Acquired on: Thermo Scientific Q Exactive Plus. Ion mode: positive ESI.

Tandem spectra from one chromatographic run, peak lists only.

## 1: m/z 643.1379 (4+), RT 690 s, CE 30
    peak 177.112 38
    peak 180.102 4
    peak 193.050 76
    peak 194.053 7
    peak 198.089 4
    peak 199.125 11
    peak 207.639 4
    peak 221.139 22
    peak 229.652 7
    peak 237.076 100
    peak 238.079 13
    peak 243.152 9
    peak 251.665 5
    peak 265.165 5
    peak 273.678 4
    peak 281.102 19
    peak 283.175 4
    peak 325.129 11
    peak 347.686 4
    peak 353.218 4
    peak 369.155 8
    peak 413.181 4
    peak 479.765 3
    peak 638.633 13
    peak 638.883 23
    peak 639.133 12
    peak 639.384 4
    peak 643.139 15
    peak 767.136 4
    peak 767.470 4
    peak 772.484 5
    peak 772.818 8
    peak 777.795 4
    peak 792.809 5
    peak 807.480 4
    peak 851.507 5

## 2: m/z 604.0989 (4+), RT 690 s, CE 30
    peak 168.107 12
    peak 175.097 7
    peak 176.076 5
    peak 177.112 56
    peak 177.614 3
    peak 178.116 4
    peak 190.120 6
    peak 193.050 60
    peak 194.053 6
    peak 198.089 5
    peak 199.125 21
    peak 199.627 6
    peak 219.123 3
    peak 221.139 30
    peak 221.641 4
    peak 237.076 100
    peak 238.079 13
    peak 243.152 12
    peak 243.652 3
    peak 265.165 7
    peak 281.102 22
    peak 283.175 7
    peak 325.129 14
    peak 327.202 3
    peak 369.155 9
    peak 413.181 3

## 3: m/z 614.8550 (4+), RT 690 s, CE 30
    peak 175.097 7
    peak 176.076 7
    peak 177.112 55
    peak 190.121 6
    peak 193.050 58
    peak 194.053 6
    peak 198.089 3
    peak 199.126 19
    peak 199.627 4
    peak 221.139 30
    peak 221.640 3
    peak 229.652 3
    peak 237.076 100
    peak 238.080 10
    peak 243.152 10
    peak 243.653 3
    peak 251.665 3
    peak 265.165 9
    peak 281.103 20
    peak 283.175 7
    peak 309.192 5
    peak 325.129 13
    peak 326.133 3
    peak 327.202 4
    peak 369.154 7

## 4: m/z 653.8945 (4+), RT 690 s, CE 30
    peak 193.050 64
    peak 194.053 6
    peak 199.125 9
    peak 207.639 4
    peak 221.139 18
    peak 221.640 3
    peak 229.652 5
    peak 237.076 100
    peak 238.080 13
    peak 243.152 5
    peak 251.665 6
    peak 265.165 5
    peak 273.678 4
    peak 281.102 17
    peak 283.175 4
    peak 325.129 9
    peak 369.155 7
    peak 435.739 3
    peak 457.753 3
    peak 501.777 3
    peak 649.641 10
    peak 649.890 22
    peak 650.139 12
    peak 650.389 6
    peak 653.897 9
    peak 778.127 3
    peak 787.158 5
    peak 787.494 6
    peak 787.827 5
    peak 792.475 3
    peak 822.156 3
    peak 866.180 4

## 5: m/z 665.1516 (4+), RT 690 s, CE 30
    peak 193.050 71
    peak 194.053 8
    peak 198.089 4
    peak 199.126 10
    peak 207.639 3
    peak 221.139 15
    peak 221.640 3
    peak 229.652 4
    peak 237.076 100
    peak 238.079 12
    peak 243.152 6
    peak 251.665 5
    peak 265.165 5
    peak 273.678 3
    peak 281.102 20
    peak 283.175 4
    peak 325.129 12
    peak 369.155 8
    peak 369.698 3
    peak 413.182 4
    peak 479.766 3
    peak 656.862 3
    peak 660.647 13
    peak 660.896 24
    peak 661.146 12
    peak 661.396 6
    peak 661.646 3
    peak 665.153 23
    peak 792.808 4
    peak 801.836 6
    peak 802.169 7
    peak 802.503 5
    peak 807.485 4
    peak 807.817 4
    peak 822.159 3
    peak 836.835 3

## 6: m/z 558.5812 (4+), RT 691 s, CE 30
    peak 154.063 7
    peak 155.099 14
    peak 168.107 11
    peak 175.097 11
    peak 176.076 26
    peak 177.112 76
    peak 193.050 100
    peak 194.053 11
    peak 198.089 18
    peak 199.126 23
    peak 207.639 7
    peak 219.066 7
    peak 219.123 5
    peak 220.102 7
    peak 221.139 39
    peak 221.640 8
    peak 229.652 8
    peak 237.076 62
    peak 238.079 13
    peak 243.152 12
    peak 243.652 7
    peak 251.665 8
    peak 263.093 7
    peak 265.164 12
    peak 281.102 53
    peak 282.106 7
    peak 283.175 10
    peak 325.129 34
    peak 326.133 7
    peak 327.201 8
    peak 369.154 22
    peak 369.700 5
    peak 370.159 5
    peak 413.181 13
    peak 457.208 7
    peak 554.327 5

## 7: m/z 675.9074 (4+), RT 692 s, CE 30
    peak 193.050 64
    peak 194.053 8
    peak 198.089 4
    peak 199.125 11
    peak 207.639 4
    peak 221.139 20
    peak 229.653 7
    peak 237.076 100
    peak 238.079 13
    peak 243.152 7
    peak 251.665 8
    peak 273.678 5
    peak 281.102 23
    peak 283.175 4
    peak 325.129 14
    peak 369.154 9
    peak 413.182 4
    peak 435.739 3
    peak 479.763 4
    peak 523.793 4
    peak 634.381 6
    peak 667.396 4
    peak 671.653 15
    peak 671.902 28
    peak 672.152 16
    peak 672.402 10
    peak 675.911 17
    peak 792.801 4
    peak 807.147 4
    peak 807.478 4
    peak 816.510 7
    peak 816.843 9
    peak 817.175 5
    peak 822.157 4
    peak 836.505 4
    peak 836.832 4

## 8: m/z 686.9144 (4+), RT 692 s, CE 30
    peak 193.050 63
    peak 194.053 6
    peak 198.089 4
    peak 199.126 9
    peak 207.638 3
    peak 221.139 19
    peak 229.652 5
    peak 237.076 100
    peak 238.079 13
    peak 243.152 6
    peak 251.665 4
    peak 265.164 4
    peak 273.678 4
    peak 281.102 25
    peak 282.105 4
    peak 283.175 4
    peak 295.691 3
    peak 325.129 14
    peak 369.155 9
    peak 413.182 4
    peak 457.753 4
    peak 678.882 4
    peak 682.658 14
    peak 682.909 18
    peak 683.159 16
    peak 683.410 10
    peak 686.916 21
    peak 822.493 3
    peak 831.184 4
    peak 831.517 5
    peak 831.852 3
    peak 836.834 4
    peak 837.171 3
    peak 851.506 4

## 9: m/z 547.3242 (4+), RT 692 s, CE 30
    peak 154.062 8
    peak 155.099 13
    peak 168.107 7
    peak 175.096 12
    peak 176.076 15
    peak 177.112 75
    peak 177.614 4
    peak 178.116 5
    peak 193.050 100
    peak 194.053 12
    peak 198.089 10
    peak 198.591 4
    peak 199.126 21
    peak 207.639 5
    peak 220.102 5
    peak 221.139 32
    peak 221.641 6
    peak 229.652 8
    peak 237.076 85
    peak 238.079 12
    peak 243.151 11
    peak 251.665 8
    peak 265.072 7
    peak 265.165 8
    peak 281.103 31
    peak 282.105 6
    peak 283.175 9
    peak 307.117 4
    peak 309.097 6
    peak 325.128 23
    peak 326.132 6
    peak 327.202 5
    peak 353.219 4
    peak 354.677 4
    peak 369.155 14
    peak 413.181 7

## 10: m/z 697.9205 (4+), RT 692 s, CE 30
    peak 193.050 66
    peak 194.053 7
    peak 199.125 9
    peak 207.639 3
    peak 221.138 17
    peak 229.652 5
    peak 237.076 100
    peak 238.079 12
    peak 243.152 6
    peak 251.664 5
    peak 265.165 5
    peak 273.677 4
    peak 281.102 24
    peak 283.175 3
    peak 325.129 15
    peak 369.155 10
    peak 413.182 4
    peak 689.655 3
    peak 693.664 15
    peak 693.916 25
    peak 694.166 16
    peak 694.417 6
    peak 694.663 3
    peak 697.922 24
    peak 822.160 4
    peak 845.859 5
    peak 846.195 6
    peak 846.526 5
    peak 851.170 5
    peak 851.506 3
    peak 865.846 3
    peak 866.180 4

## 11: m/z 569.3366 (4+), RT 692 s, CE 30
    peak 168.107 6
    peak 175.096 11
    peak 176.076 21
    peak 176.578 5
    peak 177.112 70
    peak 178.115 5
    peak 190.120 6
    peak 193.050 100
    peak 194.053 11
    peak 198.089 13
    peak 199.125 21
    peak 199.627 7
    peak 207.639 7
    peak 219.123 4
    peak 220.102 7
    peak 221.139 43
    peak 221.640 6
    peak 229.652 10
    peak 237.076 97
    peak 238.080 12
    peak 243.152 17
    peak 251.665 9
    peak 263.092 4
    peak 265.164 10
    peak 281.102 40
    peak 282.106 6
    peak 283.174 8
    peak 309.097 8
    peak 309.191 5
    peak 325.129 33
    peak 327.201 5
    peak 353.217 6
    peak 369.155 18
    peak 371.228 5
    peak 413.181 9
    peak 679.416 6

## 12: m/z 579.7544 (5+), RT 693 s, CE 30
    peak 199.125 17
    peak 199.627 4
    peak 221.139 26
    peak 221.641 4
    peak 229.652 4
    peak 237.076 100
    peak 238.079 12
    peak 243.152 8
    peak 251.664 4
    peak 263.091 3
    peak 265.165 7
    peak 281.102 22
    peak 283.175 6
    peak 309.192 4
    peak 325.129 15
    peak 327.201 4
    peak 353.218 4
    peak 369.154 9
    peak 413.180 5
    peak 576.077 4
    peak 576.346 4
    peak 715.676 4
    peak 715.927 6
    peak 716.180 6
    peak 719.938 5
    peak 720.187 10
    peak 720.435 9
    peak 720.684 4

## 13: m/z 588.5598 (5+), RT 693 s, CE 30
    peak 221.139 26
    peak 221.640 4
    peak 229.652 5
    peak 237.076 100
    peak 238.079 12
    peak 243.152 8
    peak 251.664 3
    peak 265.165 7
    peak 281.102 19
    peak 283.175 5
    peak 309.190 3
    peak 325.129 12
    peak 327.202 4
    peak 353.216 3
    peak 369.154 9
    peak 413.181 4
    peak 585.156 3
    peak 726.683 4
    peak 726.934 6
    peak 727.184 3
    peak 730.939 6
    peak 731.193 11
    peak 731.441 10
    peak 731.692 4

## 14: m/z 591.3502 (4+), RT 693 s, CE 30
    peak 168.107 8
    peak 175.097 9
    peak 176.076 13
    peak 177.112 60
    peak 178.115 5
    peak 190.120 6
    peak 193.050 94
    peak 194.053 10
    peak 198.089 7
    peak 199.125 19
    peak 199.628 4
    peak 219.123 4
    peak 220.102 4
    peak 221.139 32
    peak 221.640 5
    peak 229.652 6
    peak 237.076 100
    peak 238.079 13
    peak 243.151 10
    peak 251.666 4
    peak 263.091 4
    peak 265.164 9
    peak 281.102 31
    peak 282.106 5
    peak 283.175 6
    peak 307.119 5
    peak 309.191 4
    peak 325.128 19
    peak 326.132 4
    peak 327.203 4
    peak 343.166 25
    peak 353.218 4
    peak 369.155 12
    peak 413.179 5
    peak 734.683 4
    peak 734.939 4

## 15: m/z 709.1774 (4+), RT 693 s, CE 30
    peak 198.088 9
    peak 199.125 13
    peak 219.065 6
    peak 221.139 28
    peak 229.651 7
    peak 237.076 100
    peak 238.080 14
    peak 243.152 10
    peak 251.665 9
    peak 255.086 6
    peak 263.092 7
    peak 265.165 8
    peak 281.102 62
    peak 282.105 8
    peak 283.175 7
    peak 307.118 7
    peak 323.112 6
    peak 325.129 40
    peak 326.134 6
    peak 369.155 25
    peak 413.180 12
    peak 656.394 6
    peak 667.400 8
    peak 700.414 6
    peak 700.667 7
    peak 700.887 11
    peak 701.389 7
    peak 704.672 18
    peak 704.922 30
    peak 705.172 21
    peak 705.420 13
    peak 709.183 50
    peak 851.175 6
    peak 860.868 6
    peak 866.184 7
    peak 880.863 6

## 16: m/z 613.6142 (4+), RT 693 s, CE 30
    peak 175.097 9
    peak 176.076 16
    peak 177.112 65
    peak 178.116 4
    peak 190.120 4
    peak 193.050 91
    peak 194.053 8
    peak 198.089 10
    peak 199.125 21
    peak 207.639 6
    peak 219.065 4
    peak 220.103 5
    peak 221.139 34
    peak 221.640 5
    peak 229.652 8
    peak 237.076 100
    peak 238.080 12
    peak 243.152 12
    peak 251.665 8
    peak 255.087 5
    peak 265.165 8
    peak 273.678 4
    peak 281.102 40
    peak 282.105 5
    peak 283.175 7
    peak 285.517 4
    peak 307.117 5
    peak 309.191 5
    peak 325.128 26
    peak 327.201 4
    peak 369.155 15
    peak 397.243 4
    peak 413.181 8
    peak 609.107 5
    peak 609.359 7
    peak 609.608 4

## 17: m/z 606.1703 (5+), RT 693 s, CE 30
    peak 220.103 3
    peak 221.139 25
    peak 221.640 3
    peak 229.652 4
    peak 237.076 100
    peak 238.079 12
    peak 243.152 8
    peak 251.665 4
    peak 265.164 7
    peak 281.102 26
    peak 282.105 4
    peak 283.175 5
    peak 301.155 12
    peak 309.190 4
    peak 325.129 16
    peak 327.202 4
    peak 353.217 4
    peak 369.155 11
    peak 413.182 5
    peak 601.847 3
    peak 602.565 5
    peak 602.766 10
    peak 602.966 7
    peak 603.168 4
    peak 748.945 3
    peak 752.957 6
    peak 753.204 11
    peak 753.454 9
    peak 753.708 5
    peak 753.956 3

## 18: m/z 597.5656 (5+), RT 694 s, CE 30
    peak 207.638 4
    peak 220.102 4
    peak 221.139 36
    peak 221.640 5
    peak 229.652 6
    peak 237.076 100
    peak 238.079 14
    peak 243.152 11
    peak 251.664 7
    peak 265.165 10
    peak 270.841 4
    peak 273.678 4
    peak 281.102 38
    peak 282.106 6
    peak 283.176 8
    peak 307.119 4
    peak 309.191 5
    peak 325.128 26
    peak 326.132 5
    peak 327.200 5
    peak 353.216 5
    peak 369.155 19
    peak 413.179 8
    peak 415.254 4
    peak 457.207 4
    peak 590.355 5
    peak 590.554 7
    peak 590.760 6
    peak 593.758 5
    peak 593.961 9
    peak 594.160 8
    peak 594.362 6
    peak 679.418 5
    peak 723.442 4
    peak 742.199 7
    peak 742.451 4

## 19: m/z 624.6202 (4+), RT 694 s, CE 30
    peak 175.097 8
    peak 176.076 10
    peak 177.112 49
    peak 178.116 5
    peak 190.120 5
    peak 193.050 73
    peak 194.053 8
    peak 198.089 6
    peak 199.125 16
    peak 221.139 28
    peak 221.640 4
    peak 229.652 7
    peak 237.076 100
    peak 238.079 14
    peak 243.152 9
    peak 251.665 4
    peak 265.165 10
    peak 273.160 9
    peak 273.677 4
    peak 275.176 8
    peak 281.102 27
    peak 282.106 5
    peak 283.175 5
    peak 289.136 7
    peak 291.171 9
    peak 293.187 6
    peak 325.128 17
    peak 369.155 11
    peak 375.137 8
    peak 413.180 7
    peak 499.210 6
    peak 500.222 13
    peak 606.297 4
    peak 607.307 4
    peak 624.623 4
    peak 775.468 5

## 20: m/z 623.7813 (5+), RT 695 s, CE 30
    peak 221.139 43
    peak 221.640 5
    peak 229.652 7
    peak 237.076 100
    peak 238.080 13
    peak 243.152 15
    peak 251.664 7
    peak 263.092 5
    peak 265.165 11
    peak 273.160 16
    peak 273.679 6
    peak 281.102 50
    peak 282.105 7
    peak 283.175 9
    peak 289.136 11
    peak 291.170 13
    peak 301.101 10
    peak 325.129 34
    peak 326.134 5
    peak 327.201 6
    peak 333.128 7
    peak 369.155 20
    peak 374.129 17
    peak 375.136 7
    peak 413.180 11
    peak 468.214 9
    peak 498.207 27
    peak 499.214 9
    peak 605.291 9
    peak 616.973 6
    peak 617.174 7
    peak 620.187 7
    peak 620.377 22
    peak 620.575 11
    peak 620.775 11
    peak 623.779 11

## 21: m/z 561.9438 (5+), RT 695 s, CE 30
    peak 193.050 100
    peak 194.053 11
    peak 198.089 20
    peak 199.125 39
    peak 207.639 6
    peak 219.065 7
    peak 219.123 6
    peak 220.102 8
    peak 221.139 49
    peak 221.640 8
    peak 229.652 8
    peak 237.076 93
    peak 238.079 12
    peak 243.152 21
    peak 251.665 10
    peak 255.086 6
    peak 263.092 6
    peak 265.166 13
    peak 273.677 7
    peak 281.102 65
    peak 282.106 9
    peak 283.175 13
    peak 295.147 6
    peak 309.191 6
    peak 323.113 7
    peak 325.129 48
    peak 326.131 9
    peak 327.202 9
    peak 353.217 7
    peak 369.154 33
    peak 370.158 6
    peak 413.181 17
    peak 415.255 6
    peak 457.207 8
    peak 555.336 6
    peak 591.358 6

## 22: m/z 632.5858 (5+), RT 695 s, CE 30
    peak 219.123 5
    peak 220.102 6
    peak 221.139 38
    peak 221.641 4
    peak 229.652 8
    peak 237.076 100
    peak 238.080 13
    peak 243.152 14
    peak 251.665 6
    peak 263.092 4
    peak 265.165 10
    peak 273.133 4
    peak 273.678 6
    peak 281.102 44
    peak 282.105 6
    peak 283.175 8
    peak 307.118 6
    peak 309.191 6
    peak 325.129 31
    peak 326.133 5
    peak 327.202 5
    peak 353.218 5
    peak 369.155 20
    peak 370.159 5
    peak 413.181 10
    peak 457.208 6
    peak 590.360 5
    peak 625.778 5
    peak 625.978 6
    peak 628.981 9
    peak 629.182 18
    peak 629.381 13
    peak 629.584 7
    peak 629.785 4
    peak 632.583 9
    peak 723.438 4

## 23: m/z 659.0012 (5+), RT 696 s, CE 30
    peak 229.652 6
    peak 237.076 100
    peak 238.079 13
    peak 239.150 3
    peak 243.151 13
    peak 251.665 5
    peak 255.087 4
    peak 263.092 5
    peak 265.165 10
    peak 273.678 4
    peak 281.102 42
    peak 282.106 6
    peak 283.175 7
    peak 307.118 5
    peak 309.191 5
    peak 317.159 3
    peak 323.113 4
    peak 325.129 27
    peak 326.132 5
    peak 327.202 5
    peak 353.218 5
    peak 369.155 17
    peak 397.242 3
    peak 413.181 8
    peak 457.207 4
    peak 652.189 3
    peak 652.394 6
    peak 655.402 8
    peak 655.598 24
    peak 655.798 19
    peak 655.997 8
    peak 656.199 5
    peak 656.393 5
    peak 659.002 13
    peak 764.463 4
    peak 836.829 4

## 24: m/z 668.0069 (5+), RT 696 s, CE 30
    peak 229.652 6
    peak 237.076 100
    peak 238.079 13
    peak 243.152 11
    peak 251.665 5
    peak 255.086 3
    peak 263.092 5
    peak 265.165 9
    peak 273.678 4
    peak 281.102 40
    peak 282.105 6
    peak 283.175 7
    peak 307.118 5
    peak 309.192 7
    peak 323.114 3
    peak 325.129 27
    peak 326.132 5
    peak 327.202 5
    peak 353.217 4
    peak 369.155 18
    peak 370.159 4
    peak 371.228 4
    peak 397.243 4
    peak 413.181 9
    peak 457.207 4
    peak 634.388 4
    peak 660.993 4
    peak 661.202 5
    peak 664.204 6
    peak 664.400 24
    peak 664.602 24
    peak 664.800 9
    peak 665.000 6
    peak 668.007 14
    peak 767.469 3
    peak 797.482 5

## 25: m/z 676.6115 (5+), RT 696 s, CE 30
    peak 237.076 100
    peak 238.079 14
    peak 243.152 14
    peak 251.665 6
    peak 255.087 4
    peak 263.092 6
    peak 265.165 9
    peak 281.102 39
    peak 282.105 5
    peak 283.176 6
    peak 307.118 4
    peak 309.191 7
    peak 325.129 26
    peak 326.133 5
    peak 327.201 4
    peak 353.217 5
    peak 369.155 17
    peak 413.181 7
    peak 457.206 4
    peak 669.811 4
    peak 670.002 5
    peak 671.899 4
    peak 673.011 13
    peak 673.208 26
    peak 673.403 13
    peak 673.607 11
    peak 673.808 5
    peak 673.911 4
    peak 674.078 4
    peak 674.248 7
    peak 674.408 4
    peak 676.612 19
    peak 775.216 4
    peak 782.242 4
    peak 786.228 5
    peak 808.490 4

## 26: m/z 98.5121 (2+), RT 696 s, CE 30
    peak 53.039 12
    peak 55.055 12
    peak 56.943 11
    peak 57.883 7
    peak 57.935 34
    peak 60.935 6
    peak 70.066 8
    peak 72.938 14
    peak 73.548 6
    peak 79.054 53
    peak 81.070 100
    peak 87.004 27
    peak 88.004 11
    peak 97.010 11
    peak 98.512 8
    peak 101.172 7
    peak 113.964 19
    peak 115.100 6
    peak 116.972 8
    peak 131.974 11
    peak 137.541 7
    peak 152.538 7

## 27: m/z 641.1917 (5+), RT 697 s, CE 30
    peak 221.139 35
    peak 221.641 6
    peak 229.652 6
    peak 237.076 100
    peak 238.080 15
    peak 239.149 3
    peak 243.152 12
    peak 243.654 4
    peak 251.665 5
    peak 263.092 4
    peak 265.165 9
    peak 273.678 5
    peak 281.102 38
    peak 282.106 6
    peak 283.175 8
    peak 307.118 4
    peak 309.192 6
    peak 325.129 26
    peak 326.132 4
    peak 327.202 5
    peak 353.217 4
    peak 369.155 16
    peak 397.243 3
    peak 413.181 8
    peak 457.207 3
    peak 634.383 4
    peak 634.579 4
    peak 637.784 4
    peak 637.981 9
    peak 638.190 8
    peak 638.382 4
    peak 834.012 3

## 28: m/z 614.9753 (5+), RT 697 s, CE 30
    peak 219.123 4
    peak 220.102 6
    peak 221.139 41
    peak 221.641 6
    peak 229.653 7
    peak 237.076 100
    peak 238.079 15
    peak 239.149 3
    peak 243.152 17
    peak 243.653 4
    peak 251.665 6
    peak 255.087 3
    peak 263.092 5
    peak 265.165 13
    peak 273.678 7
    peak 281.102 39
    peak 282.107 6
    peak 283.175 9
    peak 285.516 4
    peak 309.192 6
    peak 323.113 3
    peak 325.129 26
    peak 326.132 4
    peak 327.202 6
    peak 353.216 6
    peak 369.155 16
    peak 371.230 4
    peak 397.244 3
    peak 413.181 9
    peak 457.207 5
    peak 503.309 4
    peak 608.169 3
    peak 608.370 4
    peak 611.575 4
    peak 635.385 3
    peak 723.443 4

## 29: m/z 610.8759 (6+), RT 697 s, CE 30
    peak 251.665 16
    peak 255.086 8
    peak 263.091 12
    peak 265.165 26
    peak 270.840 10
    peak 273.134 8
    peak 273.679 9
    peak 281.102 100
    peak 282.106 14
    peak 283.176 19
    peak 295.147 7
    peak 307.118 10
    peak 309.192 15
    peak 317.159 7
    peak 323.113 9
    peak 325.129 74
    peak 326.133 11
    peak 327.202 13
    peak 353.217 12
    peak 369.155 42
    peak 370.160 9
    peak 371.228 11
    peak 397.244 8
    peak 413.181 23
    peak 415.256 7
    peak 457.207 11
    peak 459.281 6
    peak 503.309 7
    peak 547.335 7
    peak 605.364 13
    peak 608.215 7
    peak 608.373 9
    peak 679.419 6
    peak 696.437 6
    peak 723.439 7
    peak 767.471 7

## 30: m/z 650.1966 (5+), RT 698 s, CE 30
    peak 229.652 6
    peak 237.076 100
    peak 238.080 14
    peak 239.149 4
    peak 243.152 13
    peak 243.654 5
    peak 251.665 7
    peak 255.087 3
    peak 263.092 5
    peak 265.165 12
    peak 273.679 5
    peak 281.103 41
    peak 282.106 7
    peak 283.175 8
    peak 285.516 3
    peak 307.118 4
    peak 309.192 5
    peak 317.160 3
    peak 323.114 4
    peak 325.129 26
    peak 326.134 5
    peak 327.201 5
    peak 353.218 6
    peak 369.155 17
    peak 370.160 4
    peak 371.228 4
    peak 397.243 3
    peak 413.181 8
    peak 457.209 4
    peak 646.796 4
    peak 646.976 4

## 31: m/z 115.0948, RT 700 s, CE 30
    peak 59.293 41
    peak 61.420 37
    peak 65.715 42
    peak 66.678 42
    peak 69.641 100
    peak 69.645 49
    peak 86.552 38
    peak 89.653 47
    peak 97.425 68

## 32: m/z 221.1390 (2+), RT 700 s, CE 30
    peak 50.339 36
    peak 68.784 100
    peak 73.029 38
    peak 79.055 34
    peak 79.946 31
    peak 81.070 51
    peak 81.934 30
    peak 89.060 55
    peak 90.403 28
    peak 97.424 88
    peak 102.162 37
    peak 107.086 55
    peak 109.065 41
    peak 109.102 33
    peak 111.081 41
    peak 119.049 42
    peak 119.086 59
    peak 123.081 43
    peak 133.102 55
    peak 153.091 34
    peak 161.132 77
    peak 163.040 37
    peak 163.112 44
    peak 193.159 65
    peak 203.144 42
    peak 241.430 34

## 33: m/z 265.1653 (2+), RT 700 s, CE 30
    peak 53.676 38
    peak 56.851 37
    peak 61.243 43
    peak 70.380 36
    peak 73.029 84
    peak 81.071 51
    peak 89.060 100
    peak 95.085 54
    peak 193.050 75
    peak 204.672 43
    peak 213.533 39
    peak 235.478 39
    peak 451.846 46

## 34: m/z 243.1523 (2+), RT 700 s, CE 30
    peak 62.555 60
    peak 73.029 90
    peak 81.070 73
    peak 85.127 44
    peak 95.086 46
    peak 117.053 42
    peak 117.570 42
    peak 118.518 45
    peak 193.319 46
    peak 225.165 46
    peak 243.150 100

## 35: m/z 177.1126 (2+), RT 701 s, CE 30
    peak 55.116 6
    peak 70.322 8
    peak 79.598 6
    peak 88.022 47
    peak 89.060 8
    peak 95.086 6
    peak 96.249 5
    peak 107.085 8
    peak 108.277 6
    peak 121.101 16
    peak 128.951 7
    peak 130.802 6
    peak 146.962 12
    peak 149.023 100
    peak 223.150 7
    peak 244.602 6

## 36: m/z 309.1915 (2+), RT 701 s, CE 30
    peak 59.050 22
    peak 80.055 9
    peak 83.086 7
    peak 85.029 16
    peak 89.060 11
    peak 94.070 6
    peak 117.091 6
    peak 123.081 8
    peak 149.023 10
    peak 171.080 7
    peak 179.071 9
    peak 189.055 8
    peak 189.091 22
    peak 195.065 12
    peak 195.101 25
    peak 197.081 41
    peak 199.075 27
    peak 203.107 10
    peak 206.559 6
    peak 211.060 6
    peak 215.107 6
    peak 217.086 33
    peak 227.070 20
    peak 231.102 51
    peak 235.096 8
    peak 245.079 10
    peak 247.096 14
    peak 249.112 18
    peak 259.096 43
    peak 263.128 42
    peak 273.112 10
    peak 277.107 28
    peak 281.104 7
    peak 291.123 100
    peak 291.195 9
    peak 292.127 9

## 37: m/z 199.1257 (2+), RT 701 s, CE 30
    peak 51.006 13
    peak 55.055 17
    peak 64.615 12
    peak 67.191 12
    peak 69.071 100
    peak 73.029 14
    peak 74.097 13
    peak 75.370 11
    peak 75.685 11
    peak 75.819 12
    peak 100.076 11
    peak 111.117 48
    peak 111.407 12
    peak 128.951 43
    peak 130.967 18
    peak 146.962 52
    peak 148.977 77
    peak 176.959 34
    peak 242.723 11
    peak 260.583 12
    peak 359.127 15

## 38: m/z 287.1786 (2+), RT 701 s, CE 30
    peak 61.843 19
    peak 115.735 18
    peak 125.238 19
    peak 130.538 17
    peak 162.174 23
    peak 203.071 100
    peak 241.195 20
    peak 340.878 24
    peak 385.573 25
    peak 552.626 28

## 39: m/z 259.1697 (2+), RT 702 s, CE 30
    peak 55.055 16
    peak 57.071 47
    peak 58.996 10
    peak 60.081 22
    peak 67.055 7
    peak 68.310 16
    peak 69.070 30
    peak 71.086 25
    peak 81.070 17
    peak 83.086 11
    peak 85.029 100
    peak 85.102 10
    peak 86.990 12
    peak 87.026 12
    peak 88.039 44
    peak 95.086 19
    peak 97.101 7
    peak 109.101 9
    peak 127.022 7
    peak 144.102 12
    peak 144.567 33
    peak 151.575 10
    peak 162.113 28
    peak 199.621 7
    peak 222.624 6
    peak 227.183 11
    peak 244.155 8
    peak 250.655 9
    peak 259.172 7
    peak 267.159 6
    peak 286.201 7
    peak 298.201 7
    peak 430.298 13
    peak 433.237 9
    peak 447.252 14
    peak 461.267 16

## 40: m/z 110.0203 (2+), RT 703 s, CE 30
    peak 52.481 87
    peak 57.390 96
    peak 64.283 93
    peak 70.564 86
    peak 85.226 100
    peak 118.805 76
